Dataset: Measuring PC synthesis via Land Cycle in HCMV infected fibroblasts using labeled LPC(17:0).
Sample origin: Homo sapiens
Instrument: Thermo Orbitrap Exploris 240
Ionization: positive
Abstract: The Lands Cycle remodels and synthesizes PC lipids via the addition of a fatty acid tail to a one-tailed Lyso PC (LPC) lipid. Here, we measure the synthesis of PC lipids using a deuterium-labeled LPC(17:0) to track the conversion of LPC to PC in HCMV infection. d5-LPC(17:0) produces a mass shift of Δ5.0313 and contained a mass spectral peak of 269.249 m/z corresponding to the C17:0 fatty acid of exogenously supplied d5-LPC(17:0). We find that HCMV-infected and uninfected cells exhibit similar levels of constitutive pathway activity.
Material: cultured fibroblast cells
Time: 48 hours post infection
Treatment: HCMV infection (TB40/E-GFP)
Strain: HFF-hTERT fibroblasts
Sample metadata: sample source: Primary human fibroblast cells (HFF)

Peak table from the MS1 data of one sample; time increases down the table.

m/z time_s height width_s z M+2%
589.5165 591 1.2e5 3 - -
311.2943 591 5.7e4 3 - -
610.5767 592 6.4e4 3 - -
886.7248 592 6.9e4 23 - -
209.1172 593 4.2e5 14 - -
680.6911 593 9.2e4 3 1 -
685.4143 595 5.3e4 4 - -
696.6494 596 5.4e4 7 - -
760.6440 596 5.4e4 5 1 -
724.6446 597 1.0e5 7 - -
748.5270 598 7.8e4 5 1 -
916.2627 600 6.3e4 3 - -
724.5270 601 1.8e5 6 1 -
1002.7485 601 1.0e5 6 1 -
1024.7305 601 5.2e4 4 1 -
818.8063 602 3.5e5 4 1 19
919.9260 602 1.3e5 4 1 -
884.7536 602 5.7e4 4 - -
840.7880 602 5.5e4 4 - -
679.6019 603 9.7e4 4 1 -
887.7283 603 5.4e4 16 - -
750.5425 605 1.1e5 6 1 -
209.1172 606 3.9e5 12 - -
1028.7646 606 7.7e4 6 1 -
731.6155 606 3.4e5 6 1 16
797.7413 606 8.9e4 6 - -
994.3288 606 8.5e4 4 1 -
766.7063 606 6.9e4 6 1 -
747.5891 606 5.4e4 7 - -
728.6668 607 2.1e5 6 - -
383.3309 607 9.6e4 5 - -
632.5378 608 6.5e4 4 - -
604.6027 608 5.2e4 4 - -
1128.3149 609 4.1e5 4 1 102
209.1172 609 3.8e5 14 - -
736.6446 609 6.8e4 4 - -
762.5425 611 7.0e4 6 1 -
630.6181 611 2.2e5 5 1 -
1423.9609 612 6.5e4 11 1 -
900.7406 613 7.5e4 21 1 -
1016.7642 613 6.6e4 5 - -
1419.0058 614 1.1e5 8 1 52
738.5426 614 8.9e4 7 1 -
762.6599 615 5.5e4 5 - -
537.4877 617 1.5e5 5 1 -
747.5893 617 9.6e4 5 - -
912.7637 617 8.5e4 9 1 -
808.7382 617 7.5e4 6 1 -
731.6154 618 6.7e5 5 1 14
796.7380 618 3.2e5 6 1 16
768.7067 618 2.4e5 7 1 17
702.5429 618 8.8e4 7 1 -
703.6206 618 8.1e4 4 1 -
663.6285 618 7.6e4 4 - -
565.5187 618 7.3e4 4 - -
753.6699 618 6.3e4 4 - -
782.7582 618 6.2e4 4 - -
698.6645 618 6.1e4 4 1 -
980.7643 619 6.4e4 4 1 -
638.6077 619 5.2e4 3 - -
612.5923 620 2.1e5 4 1 -
311.2943 620 6.7e4 3 - -
617.5477 620 6.6e4 4 - -
696.6860 620 7.1e4 3 - -
1445.0219 621 1.3e5 10 1 -
1449.9771 621 7.0e4 12 1 -
1434.0251 622 1.1e5 12 - -
1439.9851 622 5.4e4 11 - -
209.1172 623 4.0e5 3 - -
1435.0287 625 6.0e4 13 - -
1433.0214 625 1.3e5 11 - -
479.5185 625 1.0e5 4 - -
1437.9771 625 9.2e4 11 1 -
752.5577 625 9.2e4 6 1 -
990.2819 625 5.5e4 3 - -
724.5267 625 5.3e4 5 1 -
209.1172 626 4.8e5 21 - -
1202.3336 626 4.5e5 4 1 100
1471.0372 626 1.0e5 12 - -
1030.7799 626 8.3e4 7 1 -
822.7536 627 5.4e4 6 - -
738.6603 627 5.3e4 8 - -
868.8189 628 1.2e5 4 1 -
846.8372 629 6.5e5 4 1 17
947.9578 629 2.1e5 4 1 26
1472.0408 629 7.8e4 11 - -
812.6542 629 2.7e5 4 1 -
896.7479 629 1.4e5 4 1 36
655.5657 629 9.3e4 5 1 -
795.6277 629 8.6e4 3 1 -
819.7903 629 6.2e4 3 - -
1459.0368 630 9.6e4 11 - -
817.6094 630 7.1e4 3 - -
1476.9960 630 5.4e4 12 - -
1463.9928 632 6.2e4 13 1 -
1447.0372 634 2.1e5 10 1 50
681.5811 634 1.3e5 5 1 -
1460.0409 634 9.1e4 9 - -
1431.0137 634 5.4e4 7 - -
1451.9928 634 1.5e5 9 1 44
1473.9740 634 7.0e4 9 1 -
764.6757 634 5.8e4 10 1 -
848.7691 635 5.9e4 10 1 -
632.6337 636 7.0e4 5 1 -
1430.0095 636 5.2e4 12 - -
660.5689 637 2.2e5 4 1 28
665.5244 637 1.1e5 3 - -
744.6624 637 1.0e5 4 1 -
838.7847 638 4.3e5 4 1 12
533.5292 638 6.1e4 5 - -
914.7791 638 6.0e4 27 - -
752.6756 639 7.2e4 10 - -
1479.0117 640 6.8e4 8 - -
1435.0365 641 5.3e4 11 1 -
1473.0520 642 1.1e5 12 1 -
1478.0083 643 8.2e4 10 - -
1276.3535 644 3.9e5 4 1 -
796.7382 644 1.1e5 7 1 -
836.7690 644 6.4e4 12 1 -
838.7846 645 7.0e5 6 1 16
1461.0526 645 1.3e5 13 1 45
1467.0120 645 7.5e4 10 1 -
759.6465 646 2.5e5 5 1 16
824.7693 647 1.9e5 7 1 16
741.6792 648 8.6e4 9 - -
1499.0675 648 5.6e4 12 - -
1466.0079 648 8.0e4 11 - -
1450.0566 648 5.5e4 10 - -
916.7950 648 5.4e4 11 - -
778.6910 649 6.5e4 10 1 -
874.8684 653 4.5e5 4 1 23
975.9890 653 1.6e5 4 1 -
896.8503 653 5.7e4 4 1 -
892.7374 654 2.9e5 5 1 -
766.6911 654 2.0e5 7 1 -
976.8319 654 1.7e5 5 1 -
850.7847 654 1.4e5 7 1 -
897.6930 654 7.4e4 7 1 -
1481.0272 654 6.1e4 7 - -
1475.0684 655 1.0e5 9 1 40
847.8212 655 8.4e4 4 1 -
948.9418 655 6.0e4 4 - -
536.1652 656 9.1e4 45 - -
1480.0228 657 5.9e4 12 - -
503.3560 659 7.9e4 29 - -
877.8034 660 9.2e4 12 1 -
797.6620 660 6.2e4 9 1 -
1350.3721 661 2.9e5 4 1 -
792.7066 662 1.6e5 11 1 23
876.8003 662 1.3e5 12 - -
780.7067 667 2.9e5 7 1 -
864.8001 667 1.9e5 7 1 -
868.7376 667 1.2e5 7 1 -
952.8322 667 8.2e4 7 - -
785.6620 668 6.5e4 7 1 -
902.8161 671 9.6e4 31 - -
819.7258 671 7.2e4 15 - -
899.7084 671 5.8e5 6 1 21
964.8313 671 2.5e5 6 1 -
936.7999 671 1.7e5 7 1 -
915.6824 672 1.3e5 7 1 -
921.7641 672 7.9e4 10 - -
866.8161 673 3.1e5 5 1 17
818.7223 673 1.4e5 16 - -
787.6778 673 1.4e5 5 1 -
784.7292 673 8.0e4 6 - -
824.7694 673 7.8e4 7 - -
806.7223 674 2.0e5 11 1 -
885.6715 675 6.4e5 4 1 22
863.6899 675 5.4e5 4 1 22
950.7949 675 4.6e5 5 1 27
852.8002 675 3.3e5 6 1 23
922.7634 675 2.9e5 5 1 21
907.7272 675 2.0e5 5 1 -
890.8157 675 1.6e5 12 - -
773.6621 675 1.2e5 5 1 -
936.7788 675 1.1e5 4 1 -
811.6778 675 6.1e4 11 - -
768.7067 675 4.3e5 6 1 16
901.6455 675 1.0e5 4 1 -
962.7947 675 6.7e4 4 1 -
844.7375 676 1.2e5 19 1 -
1425.3915 677 3.8e5 4 1 92
1424.3911 677 2.5e5 4 - -
636.5710 677 6.2e4 6 - -
720.6647 678 1.3e5 4 - -
369.3515 678 1.2e5 6 1 -
902.8994 678 8.9e4 4 1 -
641.5265 678 8.0e4 4 - -
617.5266 678 7.3e4 5 - -
799.6776 680 1.8e5 7 1 24
875.8528 680 7.1e4 5 - -
878.8159 681 5.4e5 7 1 19
864.8003 681 1.0e5 7 - -
769.6732 681 6.3e4 84 - -
813.6836 681 5.5e4 5 - -
869.7409 682 7.5e4 7 - -
836.7689 682 7.1e4 6 1 -
832.7378 684 1.2e5 15 - -
488.3007 684 5.3e4 53 - -
